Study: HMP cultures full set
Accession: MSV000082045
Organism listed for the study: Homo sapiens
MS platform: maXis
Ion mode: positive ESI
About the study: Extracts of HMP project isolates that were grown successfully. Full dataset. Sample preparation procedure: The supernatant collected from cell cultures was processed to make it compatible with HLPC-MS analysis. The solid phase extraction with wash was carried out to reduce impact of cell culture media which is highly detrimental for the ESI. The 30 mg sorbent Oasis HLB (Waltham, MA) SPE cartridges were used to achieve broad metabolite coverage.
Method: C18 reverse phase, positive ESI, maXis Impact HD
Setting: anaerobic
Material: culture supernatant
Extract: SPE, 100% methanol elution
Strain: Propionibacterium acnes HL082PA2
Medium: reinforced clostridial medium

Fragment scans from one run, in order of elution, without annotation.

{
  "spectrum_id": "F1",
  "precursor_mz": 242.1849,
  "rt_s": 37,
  "peak_list": [[242.1833, 100], [226.1562, 6], [225.1569, 68], [197.1651, 6], [197.1004, 3], [195.1090, 4], [169.0979, 4], [152.1391, 6], [141.1008, 6], [130.0528, 3], [129.1195, 4], [129.1002, 11], [120.0785, 3], [86.0934, 6]]
}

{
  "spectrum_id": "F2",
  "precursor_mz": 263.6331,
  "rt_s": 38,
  "peak_list": [[251.1553, 6], [227.1117, 57], [210.1048, 8], [199.1111, 14], [171.1096, 7], [170.0651, 7], [169.0584, 7], [166.0562, 6], [157.1318, 7], [141.0664, 11], [110.0692, 73], [86.0946, 27], [84.0781, 6], [84.0439, 100]]
}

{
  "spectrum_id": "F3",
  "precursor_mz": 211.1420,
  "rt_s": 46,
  "peak_list": [[211.1429, 100], [196.1753, 4], [183.1451, 8], [183.1040, 6], [166.1124, 3], [164.0759, 3], [154.0712, 12], [153.0644, 4], [114.0897, 4], [114.0563, 4], [87.1087, 5], [86.0921, 7], [86.0592, 6], [86.0442, 4]]
}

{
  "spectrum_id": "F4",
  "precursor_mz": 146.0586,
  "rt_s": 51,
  "peak_list": [[146.0591, 100], [119.0687, 4], [118.0635, 80], [117.0583, 4], [96.9962, 4], [92.0516, 3], [91.0505, 9]]
}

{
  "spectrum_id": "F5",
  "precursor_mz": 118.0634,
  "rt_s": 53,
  "peak_list": [[118.0642, 100], [100.0697, 7], [94.9456, 6], [91.0550, 7]]
}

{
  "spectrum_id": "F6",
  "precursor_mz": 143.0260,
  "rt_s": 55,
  "peak_list": [[143.0272, 100], [137.9505, 6], [126.0008, 4], [125.0204, 4], [121.0363, 5], [118.9397, 4], [115.0500, 13], [107.9461, 4], [106.9386, 5], [101.0160, 25], [100.0177, 15], [98.0154, 5], [91.0462, 5], [90.9432, 4]]
}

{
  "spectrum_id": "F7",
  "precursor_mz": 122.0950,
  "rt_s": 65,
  "peak_list": [[118.0041, 7], [113.9672, 12], [105.0694, 100], [105.0288, 6], [79.0164, 12], [78.0319, 5]]
}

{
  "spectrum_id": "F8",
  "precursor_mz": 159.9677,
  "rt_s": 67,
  "peak_list": [[147.0157, 11], [146.0845, 8], [144.0815, 16], [143.0159, 100], [135.9423, 19], [127.0089, 8], [125.9815, 8], [118.9808, 7], [115.9993, 8], [115.0196, 12], [100.9431, 11], [97.9898, 8], [85.0444, 8], [81.0302, 8]]
}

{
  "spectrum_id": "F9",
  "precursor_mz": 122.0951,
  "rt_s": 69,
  "peak_list": [[106.0675, 16], [105.0678, 100], [105.0432, 8]]
}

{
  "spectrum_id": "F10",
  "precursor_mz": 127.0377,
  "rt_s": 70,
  "peak_list": [[127.0370, 100], [109.0271, 9], [108.0421, 11], [102.9491, 7], [99.0358, 10], [85.9615, 9], [84.9593, 42]]
}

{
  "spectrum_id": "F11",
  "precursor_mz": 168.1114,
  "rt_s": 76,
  "peak_list": [[168.1114, 100], [154.0934, 5], [143.9958, 3], [139.1210, 5], [139.0715, 5], [138.0649, 5], [129.1012, 3], [127.0775, 5], [125.9812, 3], [103.0519, 4], [100.9446, 3], [86.0951, 4], [84.9593, 26], [83.0184, 4]]
}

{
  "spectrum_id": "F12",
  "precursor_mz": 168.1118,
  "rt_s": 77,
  "peak_list": [[168.1099, 100], [152.0978, 11], [149.1151, 8], [149.0676, 8], [145.0082, 9], [144.0070, 13], [140.0311, 9], [125.9858, 11], [125.0921, 10], [125.0391, 8], [122.0587, 10], [121.0611, 12], [102.9652, 9], [84.9582, 45]]
}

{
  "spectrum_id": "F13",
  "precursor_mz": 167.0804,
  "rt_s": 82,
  "peak_list": [[167.0791, 100], [151.0275, 5], [149.0683, 18], [146.0047, 9], [140.1254, 9], [124.0828, 7], [123.0790, 12], [122.0853, 25], [121.0725, 71], [120.8765, 11], [120.0772, 4], [84.9575, 47]]
}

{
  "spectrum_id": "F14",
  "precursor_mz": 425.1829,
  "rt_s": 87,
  "peak_list": [[425.1866, 100], [423.2220, 15], [418.1932, 16], [416.2431, 17], [329.1855, 26], [272.1655, 16], [261.1068, 19], [235.0847, 24], [231.0995, 24], [205.1156, 22], [129.1016, 21], [120.0823, 16], [88.0387, 15], [84.0429, 18]]
}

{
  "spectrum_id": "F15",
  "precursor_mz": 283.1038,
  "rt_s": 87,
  "peak_list": [[267.1288, 76], [252.1353, 68], [233.0914, 68], [206.0540, 100], [199.9674, 71], [185.1018, 94], [175.1326, 71], [170.0709, 71], [159.1033, 97], [146.9680, 71], [145.0841, 97], [136.0733, 74], [107.0457, 88], [81.0447, 76]]
}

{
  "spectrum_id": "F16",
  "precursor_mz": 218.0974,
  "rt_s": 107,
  "peak_list": [[181.0972, 15], [171.0347, 27], [170.0709, 42], [161.0632, 80], [152.0580, 16], [122.0366, 28], [115.0801, 17], [113.0366, 100], [110.9746, 19], [110.0681, 13], [104.0293, 34], [97.0638, 14], [84.9582, 23], [74.9746, 14]]
}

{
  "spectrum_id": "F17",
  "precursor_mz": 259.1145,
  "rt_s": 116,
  "peak_list": [[259.1139, 100], [254.1676, 7], [235.1280, 10], [235.0533, 9], [233.0666, 7], [195.1505, 10], [147.1158, 11], [146.0606, 7], [142.1217, 8], [132.0831, 10], [129.1066, 9], [120.0784, 9], [86.0029, 7], [85.0830, 8]]
}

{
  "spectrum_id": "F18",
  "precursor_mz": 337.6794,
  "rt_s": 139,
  "peak_list": [[261.1216, 15], [245.1348, 10], [244.1279, 100], [234.1293, 5], [233.1261, 18], [227.1035, 14], [171.1124, 16], [147.0765, 17], [143.1171, 85], [136.0740, 12], [130.0485, 15], [120.0780, 6], [86.0928, 6], [84.0435, 8]]
}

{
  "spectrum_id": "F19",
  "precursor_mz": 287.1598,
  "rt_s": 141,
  "peak_list": [[215.1294, 11], [214.1275, 63], [197.0974, 8], [186.1357, 13], [169.1068, 12], [156.0949, 8], [142.0957, 46], [140.0804, 8], [127.0853, 12], [120.0787, 15], [116.0686, 100], [115.0848, 11], [112.0851, 17], [86.0959, 23]]
}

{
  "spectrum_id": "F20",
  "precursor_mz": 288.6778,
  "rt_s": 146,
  "peak_list": [[253.1563, 3], [252.1494, 11], [251.1498, 49], [224.1528, 6], [223.1546, 41], [183.1461, 4], [178.1327, 33], [161.1056, 5], [138.0668, 5], [116.0687, 100], [111.0726, 5], [110.0690, 95], [95.0603, 4], [86.0959, 16]]
}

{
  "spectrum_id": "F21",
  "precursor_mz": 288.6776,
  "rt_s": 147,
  "peak_list": [[252.1519, 8], [251.1482, 44], [224.1617, 3], [223.1544, 36], [178.1331, 18], [117.0725, 4], [116.0690, 68], [111.0731, 5], [110.0697, 100], [93.0432, 3], [86.0948, 22]]
}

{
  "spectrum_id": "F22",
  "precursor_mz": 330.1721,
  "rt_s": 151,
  "peak_list": [[268.1634, 27], [245.1144, 100], [222.1559, 16], [217.1290, 39], [203.1074, 17], [188.0705, 18], [171.1102, 20], [143.1150, 23], [129.0988, 23], [120.0790, 34], [115.0796, 21], [102.0519, 16], [86.0922, 40], [84.0438, 22]]
}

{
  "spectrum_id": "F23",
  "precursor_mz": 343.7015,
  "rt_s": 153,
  "peak_list": [[311.1815, 15], [230.1582, 10], [229.1534, 100], [214.1285, 34], [197.1010, 6], [186.1335, 11], [169.1063, 16], [156.0947, 12], [155.0815, 6], [142.0956, 30], [127.0841, 12], [120.0797, 15], [112.0854, 14], [86.0947, 9]]
}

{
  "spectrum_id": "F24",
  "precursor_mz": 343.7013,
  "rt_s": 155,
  "peak_list": [[230.1602, 30], [229.1521, 100], [214.1364, 22], [199.1810, 21], [186.1263, 21], [156.0913, 28], [142.0979, 41], [130.0709, 25], [127.0827, 21], [120.0797, 34], [116.0685, 33], [110.0651, 23], [86.0958, 46], [84.0776, 28]]
}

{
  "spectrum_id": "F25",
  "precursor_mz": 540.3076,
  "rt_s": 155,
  "peak_list": [[417.7400, 7], [336.1529, 8], [316.1848, 8], [308.1986, 7], [228.1323, 21], [216.1394, 12], [215.1378, 100], [201.1394, 7], [200.1386, 62], [183.1470, 13], [155.1156, 12], [141.1001, 8], [120.0788, 13], [86.0954, 20]]
}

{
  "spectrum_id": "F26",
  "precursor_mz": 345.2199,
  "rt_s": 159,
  "peak_list": [[319.2115, 7], [252.1522, 11], [251.1481, 100], [230.1573, 10], [229.1526, 72], [223.1543, 51], [217.1490, 7], [183.1451, 7], [178.1329, 28], [166.0603, 7], [116.0686, 32], [110.0700, 83], [93.0439, 8], [86.0949, 27]]
}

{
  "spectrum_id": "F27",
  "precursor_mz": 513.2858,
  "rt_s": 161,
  "peak_list": [[455.2640, 13], [342.1794, 13], [246.1154, 12], [245.1126, 100], [227.1017, 5], [217.1317, 17], [199.1420, 15], [195.1109, 8], [171.1477, 30], [167.1163, 5], [126.0536, 7], [120.0793, 23], [86.0948, 6], [84.0430, 8]]
}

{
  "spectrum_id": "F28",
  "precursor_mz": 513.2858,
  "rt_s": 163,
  "peak_list": [[472.2880, 5], [455.2647, 12], [342.1808, 11], [246.1159, 12], [245.1123, 100], [227.1012, 7], [217.1331, 14], [199.1427, 17], [195.1118, 5], [171.1479, 31], [126.0526, 4], [120.0791, 17], [86.0953, 7], [84.0429, 7]]
}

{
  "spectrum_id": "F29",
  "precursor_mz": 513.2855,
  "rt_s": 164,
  "peak_list": [[455.2637, 13], [344.1799, 21], [342.1767, 14], [246.1182, 13], [245.1111, 100], [227.1010, 19], [217.1316, 28], [199.1436, 14], [199.1034, 11], [195.1097, 13], [171.1476, 33], [120.0796, 41], [118.0845, 13], [86.0957, 25]]
}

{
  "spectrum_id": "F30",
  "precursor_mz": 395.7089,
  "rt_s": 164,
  "peak_list": [[383.2268, 16], [318.1468, 18], [302.1508, 16], [261.1227, 26], [253.1244, 10], [245.1259, 21], [233.1259, 20], [229.1523, 71], [217.1328, 49], [155.0786, 15], [136.0740, 100], [120.0791, 43], [91.0530, 11], [86.0945, 18]]
}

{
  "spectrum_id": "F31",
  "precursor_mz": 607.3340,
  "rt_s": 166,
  "peak_list": [[594.3229, 9], [365.2162, 10], [337.2222, 10], [231.1138, 11], [230.1127, 100], [217.1328, 11], [213.1593, 13], [213.0864, 11], [185.1620, 10], [183.1473, 11], [155.0802, 13], [136.0744, 22], [120.0786, 9], [86.0953, 14]]
}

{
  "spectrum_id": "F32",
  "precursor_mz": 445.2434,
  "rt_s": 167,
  "peak_list": [[399.2014, 35], [384.2306, 13], [383.2283, 66], [286.1747, 18], [263.1387, 19], [245.1269, 28], [235.1428, 66], [230.1558, 10], [229.1528, 67], [217.1320, 23], [155.0794, 18], [136.0743, 100], [127.0857, 11], [120.0795, 10]]
}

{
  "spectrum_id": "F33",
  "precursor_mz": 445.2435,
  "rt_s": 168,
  "peak_list": [[399.2027, 30], [384.2312, 14], [383.2294, 61], [286.1754, 15], [245.1287, 16], [235.1425, 71], [230.1555, 17], [229.1529, 64], [217.1310, 28], [155.0797, 20], [137.0785, 22], [136.0751, 100], [127.0855, 14], [119.0479, 21]]
}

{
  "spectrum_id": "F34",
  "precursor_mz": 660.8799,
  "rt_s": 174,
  "peak_list": [[583.3210, 42], [395.2663, 20], [344.1803, 86], [342.1753, 19], [296.1930, 19], [245.1121, 100], [227.0985, 23], [217.1329, 16], [211.1434, 21], [197.1268, 29], [183.1490, 19], [169.1324, 45], [120.0793, 51], [86.0947, 39]]
}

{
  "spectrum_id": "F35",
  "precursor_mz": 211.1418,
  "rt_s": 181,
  "peak_list": [[211.1429, 100], [193.0454, 10], [183.1499, 13], [168.0972, 8], [164.0667, 8], [155.1522, 13], [150.0927, 9], [141.0660, 9], [125.9832, 7], [123.0810, 11], [122.0735, 7], [114.0293, 10], [86.0960, 8], [82.0715, 8]]
}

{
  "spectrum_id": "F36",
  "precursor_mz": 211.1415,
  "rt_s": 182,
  "peak_list": [[211.1411, 100], [195.0503, 7], [193.1330, 6], [193.0755, 6], [183.1485, 13], [167.1195, 12], [156.0794, 6], [154.0729, 11], [150.1264, 7], [143.9956, 6], [138.1302, 6], [138.0346, 6], [124.0934, 7], [86.0956, 40]]
}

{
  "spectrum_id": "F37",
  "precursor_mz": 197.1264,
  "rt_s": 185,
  "peak_list": [[197.1297, 100], [179.1461, 6], [179.0987, 6], [169.1317, 11], [166.0960, 5], [166.0479, 4], [154.0790, 6], [154.0606, 5], [153.0622, 6], [152.9519, 5], [144.0330, 4], [139.1102, 8], [125.9642, 7], [98.0539, 3]]
}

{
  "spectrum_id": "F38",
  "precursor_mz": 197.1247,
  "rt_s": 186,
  "peak_list": [[197.1273, 100], [180.0969, 9], [171.0955, 8], [169.1328, 19], [168.0961, 5], [165.1032, 7], [158.0022, 5], [155.0800, 5], [151.0732, 7], [126.9366, 8], [109.0781, 7], [100.0733, 14], [98.0585, 9], [95.0834, 12]]
}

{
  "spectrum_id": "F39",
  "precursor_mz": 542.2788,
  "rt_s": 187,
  "peak_list": [[498.4938, 31], [475.2301, 34], [437.2120, 54], [337.2260, 46], [284.1624, 72], [229.1550, 26], [217.1295, 50], [213.0860, 84], [183.1492, 90], [155.0846, 60], [136.0739, 100], [130.0620, 29], [120.0791, 72], [86.0946, 56]]
}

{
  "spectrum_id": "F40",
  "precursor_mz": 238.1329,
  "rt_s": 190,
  "peak_list": [[238.1310, 100], [226.0348, 6], [221.1477, 8], [220.0727, 8], [196.1324, 8], [176.9646, 8], [171.1001, 6], [152.0532, 7], [149.1116, 6], [125.0253, 7], [121.0762, 26], [117.0661, 8], [106.0528, 7], [97.0624, 7]]
}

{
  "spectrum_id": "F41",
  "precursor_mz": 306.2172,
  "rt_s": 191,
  "peak_list": [[306.2156, 100], [304.2092, 9], [278.2259, 21], [262.0814, 7], [259.1410, 7], [189.0770, 8], [165.1343, 8], [164.0240, 7], [144.0808, 6], [137.0699, 37], [117.0709, 12], [109.0724, 11], [84.0849, 7], [81.0677, 7]]
}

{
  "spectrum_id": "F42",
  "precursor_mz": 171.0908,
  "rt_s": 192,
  "peak_list": [[171.0905, 100], [146.9765, 6], [144.0782, 8], [131.9270, 6], [130.9659, 4], [125.1298, 14], [114.0524, 7], [112.9842, 7], [98.0907, 7], [84.0459, 7]]
}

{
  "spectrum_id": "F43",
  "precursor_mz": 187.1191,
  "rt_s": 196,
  "peak_list": [[187.1223, 100], [179.0574, 12], [169.1551, 16], [167.0702, 17], [165.0477, 21], [161.0646, 30], [160.0368, 12], [152.0429, 10], [143.0625, 16], [137.0251, 11], [123.9473, 11], [121.0694, 11], [118.0635, 9], [118.0448, 11]]
}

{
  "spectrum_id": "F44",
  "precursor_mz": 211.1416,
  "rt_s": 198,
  "peak_list": [[211.1422, 100], [200.0842, 6], [193.0737, 22], [192.0660, 5], [183.1489, 22], [175.1474, 7], [170.0781, 6], [169.0730, 26], [167.0615, 15], [154.0744, 7], [140.0508, 9], [138.1250, 11], [125.9840, 7], [115.0493, 6]]
}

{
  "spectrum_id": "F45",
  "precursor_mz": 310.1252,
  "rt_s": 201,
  "peak_list": [[310.1211, 48], [264.1241, 23], [263.1231, 57], [263.0848, 22], [222.0830, 13], [221.0735, 12], [187.1145, 14], [149.8575, 12], [141.0158, 100], [127.0558, 13], [123.1141, 18], [120.0136, 14], [113.9858, 13], [81.0686, 24]]
}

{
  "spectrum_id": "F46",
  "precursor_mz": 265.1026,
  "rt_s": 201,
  "peak_list": [[265.1039, 100], [247.1609, 6], [247.0889, 6], [237.1293, 12], [236.0897, 9], [223.1363, 8], [216.9937, 5], [189.1151, 11], [160.0064, 13], [142.0126, 9], [130.9948, 8], [123.1161, 8], [114.0980, 12], [99.0389, 9]]
}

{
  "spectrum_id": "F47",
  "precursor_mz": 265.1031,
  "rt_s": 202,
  "peak_list": [[265.1013, 100], [251.0970, 10], [230.1222, 7], [217.0840, 9], [208.0393, 19], [194.0539, 9], [189.1181, 10], [189.0199, 8], [185.1373, 8], [178.0097, 10], [176.9987, 9], [153.0418, 9], [107.0830, 9], [81.0720, 24]]
}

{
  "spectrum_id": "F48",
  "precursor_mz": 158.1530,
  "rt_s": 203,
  "peak_list": [[158.1513, 100], [135.0418, 7], [133.9821, 12], [118.0637, 15], [115.9604, 7], [102.0903, 12], [74.9315, 5]]
}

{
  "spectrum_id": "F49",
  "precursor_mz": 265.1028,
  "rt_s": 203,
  "peak_list": [[265.1039, 100], [254.0445, 15], [248.0118, 18], [245.1348, 19], [242.1319, 26], [233.1266, 21], [228.9950, 15], [192.1596, 14], [192.0691, 17], [189.0503, 16], [163.1088, 14], [138.1301, 15], [123.1138, 14], [81.0330, 14]]
}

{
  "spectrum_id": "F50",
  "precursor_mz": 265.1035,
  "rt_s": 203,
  "peak_list": [[265.1041, 100], [254.1478, 7], [250.8517, 5], [242.1340, 21], [233.1311, 5], [225.1230, 6], [224.1234, 17], [215.1178, 14], [196.1135, 5], [196.0918, 5], [193.1623, 4], [166.0729, 6], [165.0923, 6], [143.0591, 5]]
}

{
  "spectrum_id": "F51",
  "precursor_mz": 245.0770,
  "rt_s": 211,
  "peak_list": [[245.0803, 100], [242.8061, 8], [239.0398, 8], [223.1290, 8], [193.1134, 8], [183.0745, 8], [173.0213, 9], [166.0015, 11], [157.0734, 8], [154.0704, 8], [153.0695, 9], [129.0515, 8], [98.0592, 19], [81.0673, 9]]
}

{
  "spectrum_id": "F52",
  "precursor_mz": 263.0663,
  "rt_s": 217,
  "peak_list": [[263.0628, 100], [248.0803, 13], [247.0338, 16], [246.7775, 10], [242.1352, 9], [225.0293, 10], [216.9527, 11], [206.0891, 8], [196.0721, 13], [154.9926, 10], [136.9297, 12], [131.0040, 14], [110.1073, 8], [95.0473, 10]]
}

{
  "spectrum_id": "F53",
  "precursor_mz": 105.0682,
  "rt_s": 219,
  "peak_list": [[105.0673, 100], [81.0313, 10], [75.0022, 21]]
}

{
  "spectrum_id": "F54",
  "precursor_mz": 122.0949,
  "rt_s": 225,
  "peak_list": [[113.9614, 8], [106.0729, 5], [105.0683, 100], [99.9445, 7], [98.9429, 15], [90.9456, 8], [81.0681, 12]]
}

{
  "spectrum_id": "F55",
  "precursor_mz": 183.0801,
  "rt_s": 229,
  "peak_list": [[183.0777, 92], [165.0043, 14], [160.9660, 7], [159.0904, 6], [146.9922, 8], [142.0364, 6], [141.9568, 31], [128.9808, 6], [115.0237, 7], [114.9509, 6], [113.9623, 6], [105.0329, 100], [100.9442, 6], [97.0245, 6]]
}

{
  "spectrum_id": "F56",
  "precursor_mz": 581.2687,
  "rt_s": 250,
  "peak_list": [[581.2726, 69], [491.1733, 6], [473.6826, 7], [451.0951, 7], [328.9950, 6], [301.2622, 6], [299.2571, 25], [284.0223, 7], [283.0190, 100], [125.1292, 6], [125.0908, 5], [120.0791, 11], [116.0703, 6], [83.0833, 5]]
}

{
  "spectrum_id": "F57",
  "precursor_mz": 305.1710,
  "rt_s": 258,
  "peak_list": [[305.1726, 100], [285.9299, 21], [248.1409, 12], [212.2348, 17], [201.0072, 14], [189.0752, 28], [156.0707, 14], [152.9997, 14], [138.0211, 17], [137.1042, 12], [117.0608, 13], [105.0279, 12], [104.0079, 12], [91.0519, 17]]
}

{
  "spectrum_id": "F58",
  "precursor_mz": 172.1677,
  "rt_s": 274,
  "peak_list": [[172.1696, 100], [158.0140, 9], [153.0461, 10], [152.0634, 8], [149.0345, 9], [148.9752, 9], [146.0674, 11], [143.0179, 14], [131.9252, 10], [130.0277, 10], [125.0677, 8], [110.9706, 12], [85.1020, 13], [84.0791, 9]]
}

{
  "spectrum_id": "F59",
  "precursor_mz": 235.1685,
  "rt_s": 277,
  "peak_list": [[235.1658, 100], [212.0772, 5], [211.9862, 5], [207.9753, 5], [207.0201, 5], [202.9593, 5], [179.1066, 12], [170.9680, 5], [152.9358, 4], [144.0641, 3], [136.9789, 3], [115.9925, 3], [102.9472, 5], [99.9844, 4]]
}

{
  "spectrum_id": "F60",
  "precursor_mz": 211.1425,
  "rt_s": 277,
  "peak_list": [[211.1416, 100], [165.0860, 8], [155.1477, 11], [154.0744, 12], [148.9848, 9], [140.1428, 7], [138.1272, 10], [130.9965, 15], [125.9828, 6], [125.0661, 10], [114.0919, 8], [95.0831, 7], [86.0920, 11], [82.9800, 7]]
}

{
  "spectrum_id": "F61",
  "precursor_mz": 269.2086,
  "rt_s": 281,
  "peak_list": [[269.2085, 100], [253.2231, 13], [242.9106, 13], [230.9617, 11], [230.1420, 10], [217.1906, 13], [196.8909, 7], [180.9796, 10], [165.1035, 20], [164.9781, 11], [145.9601, 9], [136.0574, 5], [123.1163, 6], [86.0950, 9]]
}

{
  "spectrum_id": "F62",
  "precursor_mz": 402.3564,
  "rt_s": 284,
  "peak_list": [[402.3529, 100], [347.1896, 3], [318.1285, 3], [284.2672, 17], [283.2615, 87]]
}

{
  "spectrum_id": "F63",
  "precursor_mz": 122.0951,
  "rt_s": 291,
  "peak_list": [[122.0952, 24], [115.9615, 6], [109.9469, 12], [105.0681, 100], [90.9878, 12], [79.0525, 10]]
}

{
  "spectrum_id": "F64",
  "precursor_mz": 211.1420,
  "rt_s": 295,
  "peak_list": [[211.1439, 100], [197.1706, 3], [183.1340, 5], [175.1044, 9], [167.1615, 5], [157.0957, 6], [156.9519, 3], [155.1513, 4], [154.0679, 8], [141.0550, 7], [138.1085, 4], [98.0591, 14], [86.0943, 30], [81.0696, 6]]
}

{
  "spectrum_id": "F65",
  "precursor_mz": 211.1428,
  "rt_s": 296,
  "peak_list": [[211.1457, 100], [183.1452, 13], [176.9677, 6], [173.0262, 5], [171.0154, 7], [140.9811, 4], [116.0204, 5], [114.0892, 6], [110.0598, 7], [97.0642, 9], [86.0946, 6], [84.9581, 6]]
}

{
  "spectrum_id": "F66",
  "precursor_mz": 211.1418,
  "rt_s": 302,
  "peak_list": [[211.1433, 100], [189.0528, 6], [185.1631, 5], [177.0549, 6], [152.0161, 3], [143.9902, 4], [141.1410, 3], [138.1255, 4], [114.0872, 5], [99.9964, 4], [98.0535, 7], [93.0680, 4], [87.0974, 3], [86.0938, 17]]
}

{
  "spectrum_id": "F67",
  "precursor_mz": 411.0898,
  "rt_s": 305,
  "peak_list": [[411.0921, 100], [394.1187, 3], [293.2023, 3], [278.9703, 4], [273.9026, 3], [264.9956, 5], [230.1027, 5], [228.0322, 4], [227.0359, 3], [211.1430, 4], [193.1959, 5], [185.1429, 3], [102.0455, 3], [83.0843, 4]]
}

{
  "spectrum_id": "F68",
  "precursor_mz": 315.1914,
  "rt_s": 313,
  "peak_list": [[315.1922, 100], [313.0708, 6], [280.9353, 6], [276.1032, 13], [262.0723, 15], [247.1723, 7], [245.2235, 5], [229.2271, 5], [208.0283, 10], [205.0846, 9], [172.9883, 9], [125.9871, 8], [105.0298, 5]]
}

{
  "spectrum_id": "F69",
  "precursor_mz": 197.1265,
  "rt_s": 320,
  "peak_list": [[197.1295, 100], [190.9613, 7], [173.0413, 9], [169.1310, 6], [167.1157, 7], [154.9727, 11], [142.9407, 10], [140.0337, 7], [125.9643, 6], [117.0575, 6], [115.9588, 7], [114.9502, 12], [98.0601, 8], [84.9548, 14]]
}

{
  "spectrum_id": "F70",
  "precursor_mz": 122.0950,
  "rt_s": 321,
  "peak_list": [[122.0931, 7], [112.9658, 7], [108.0250, 7], [106.0679, 10], [105.0683, 100], [105.0362, 11], [104.9378, 5], [103.0523, 13], [80.0564, 6]]
}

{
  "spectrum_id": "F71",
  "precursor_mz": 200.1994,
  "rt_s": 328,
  "peak_list": [[200.1956, 100], [194.9999, 9], [182.0914, 5], [178.9516, 6], [169.0964, 10], [147.9911, 9], [126.1264, 7], [123.1141, 6], [121.0686, 9], [114.9632, 7], [97.1025, 9], [76.9264, 10]]
}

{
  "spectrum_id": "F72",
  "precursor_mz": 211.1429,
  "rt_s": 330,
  "peak_list": [[211.1412, 100], [205.0013, 11], [190.0320, 13], [154.0796, 12], [151.9351, 5], [150.8930, 10], [144.0056, 11], [130.9332, 6], [114.0880, 8], [86.0998, 20]]
}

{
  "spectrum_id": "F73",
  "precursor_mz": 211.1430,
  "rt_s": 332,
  "peak_list": [[211.1464, 100], [208.9982, 6], [195.7749, 5], [186.9915, 6], [186.9725, 6], [183.1636, 7], [183.1132, 7], [155.1426, 9], [154.0728, 5], [138.1194, 9], [131.0506, 7], [114.0902, 13], [98.0579, 5], [86.0953, 17]]
}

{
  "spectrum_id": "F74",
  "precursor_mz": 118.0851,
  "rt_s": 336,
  "peak_list": [[118.0852, 100], [106.5198, 5], [94.9439, 6]]
}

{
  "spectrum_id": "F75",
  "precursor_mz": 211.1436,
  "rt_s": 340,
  "peak_list": [[211.1404, 100], [195.1698, 4], [195.1347, 3], [190.9616, 4], [187.9521, 7], [170.9527, 5], [164.0171, 6], [154.0718, 4], [150.0275, 8], [138.1189, 4], [114.0898, 9], [98.9822, 10], [98.0583, 11], [86.0959, 18]]
}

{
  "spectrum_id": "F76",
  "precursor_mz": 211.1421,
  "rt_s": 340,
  "peak_list": [[211.1411, 100], [195.0113, 6], [183.1452, 5], [183.1095, 6], [178.0395, 5], [175.0024, 5], [154.0721, 5], [148.9447, 6], [138.1221, 6], [138.0201, 5], [136.1197, 8], [129.0983, 5], [86.0950, 13], [84.9595, 6]]
}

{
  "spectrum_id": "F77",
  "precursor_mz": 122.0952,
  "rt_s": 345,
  "peak_list": [[122.0941, 28], [113.9642, 7], [106.0569, 13], [105.0673, 100], [79.0498, 9]]
}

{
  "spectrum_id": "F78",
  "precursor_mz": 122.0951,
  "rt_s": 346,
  "peak_list": [[122.0960, 34], [105.0677, 100], [79.0546, 6]]
}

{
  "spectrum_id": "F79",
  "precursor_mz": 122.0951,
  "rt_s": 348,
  "peak_list": [[122.0931, 29], [116.9606, 14], [105.0697, 100], [103.0554, 8], [101.0247, 9], [98.0058, 5]]
}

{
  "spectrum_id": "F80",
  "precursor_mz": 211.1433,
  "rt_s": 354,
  "peak_list": [[211.1470, 100], [194.1137, 11], [186.0342, 10], [182.0407, 6], [155.1555, 12], [155.0769, 7], [154.0730, 15], [150.1003, 6], [135.1096, 6], [98.0560, 8], [97.1021, 8], [86.0957, 16], [81.0686, 9], [80.9446, 9]]
}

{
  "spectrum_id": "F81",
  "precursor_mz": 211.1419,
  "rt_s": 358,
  "peak_list": [[211.1410, 100], [183.1528, 10], [165.1349, 8], [155.1474, 9], [154.0727, 19], [138.1285, 8], [111.0795, 9], [102.9472, 10], [86.0917, 15], [84.9586, 9]]
}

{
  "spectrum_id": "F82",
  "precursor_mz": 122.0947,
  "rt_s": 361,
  "peak_list": [[122.0964, 25], [116.9841, 8], [113.9617, 6], [106.0730, 5], [105.0682, 100], [98.9347, 7]]
}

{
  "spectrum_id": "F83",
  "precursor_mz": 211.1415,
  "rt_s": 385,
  "peak_list": [[211.1436, 100], [205.0428, 4], [204.9095, 6], [200.9383, 3], [183.1382, 5], [169.0659, 5], [165.1353, 4], [155.9676, 3], [154.0758, 5], [114.1043, 5], [114.0898, 10], [97.0583, 4], [86.0932, 13], [85.9424, 3]]
}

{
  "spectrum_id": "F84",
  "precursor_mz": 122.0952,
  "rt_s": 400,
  "peak_list": [[122.0964, 41], [106.0712, 12], [105.0687, 100], [104.0158, 5], [94.0199, 10]]
}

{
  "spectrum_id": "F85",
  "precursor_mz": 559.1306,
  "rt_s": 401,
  "peak_list": [[559.1305, 100], [373.1103, 4], [358.0639, 3], [357.0712, 5], [332.7254, 2], [309.1905, 2], [301.2231, 2], [301.0519, 3], [301.0359, 3], [300.0604, 3], [299.0618, 3], [229.0049, 2], [227.0384, 3], [225.0622, 3]]
}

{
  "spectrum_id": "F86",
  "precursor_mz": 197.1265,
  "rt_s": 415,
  "peak_list": [[197.1269, 100], [172.9708, 9], [171.9742, 7], [158.9567, 12], [154.9513, 13], [154.1200, 13], [151.1458, 7], [151.0846, 5], [146.9481, 18], [135.0883, 12], [115.9511, 6], [98.0545, 11], [82.9416, 10], [80.9491, 17]]
}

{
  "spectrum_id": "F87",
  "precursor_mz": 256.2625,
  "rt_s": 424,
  "peak_list": [[256.2586, 100], [238.2544, 7], [233.8987, 19], [220.8835, 10], [215.8917, 9], [177.1021, 10], [139.0693, 9], [129.9914, 9], [126.9586, 6], [118.9721, 7], [115.9628, 17], [102.0897, 9], [92.9442, 7], [83.0812, 11]]
}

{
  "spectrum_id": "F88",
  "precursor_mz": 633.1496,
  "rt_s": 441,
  "peak_list": [[633.1474, 100], [627.2802, 2], [563.0717, 2], [375.1887, 2], [373.0938, 2], [357.0918, 2], [357.0601, 4], [355.0667, 2], [342.0222, 2], [286.1468, 2], [281.0591, 3], [250.9570, 2], [217.8819, 3], [127.0382, 2]]
}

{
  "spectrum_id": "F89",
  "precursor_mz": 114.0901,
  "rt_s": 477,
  "peak_list": [[114.0901, 100], [97.0630, 6], [79.0539, 8], [74.9325, 6]]
}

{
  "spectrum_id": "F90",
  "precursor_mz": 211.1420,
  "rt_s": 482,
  "peak_list": [[211.1421, 100], [183.1290, 7], [168.1353, 7], [110.0610, 5], [98.0608, 15], [86.0945, 6]]
}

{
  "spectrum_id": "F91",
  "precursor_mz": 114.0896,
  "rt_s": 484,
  "peak_list": [[114.0886, 100], [109.0087, 8], [100.0034, 12], [99.0079, 13], [98.0077, 11], [89.9986, 12], [87.0416, 7]]
}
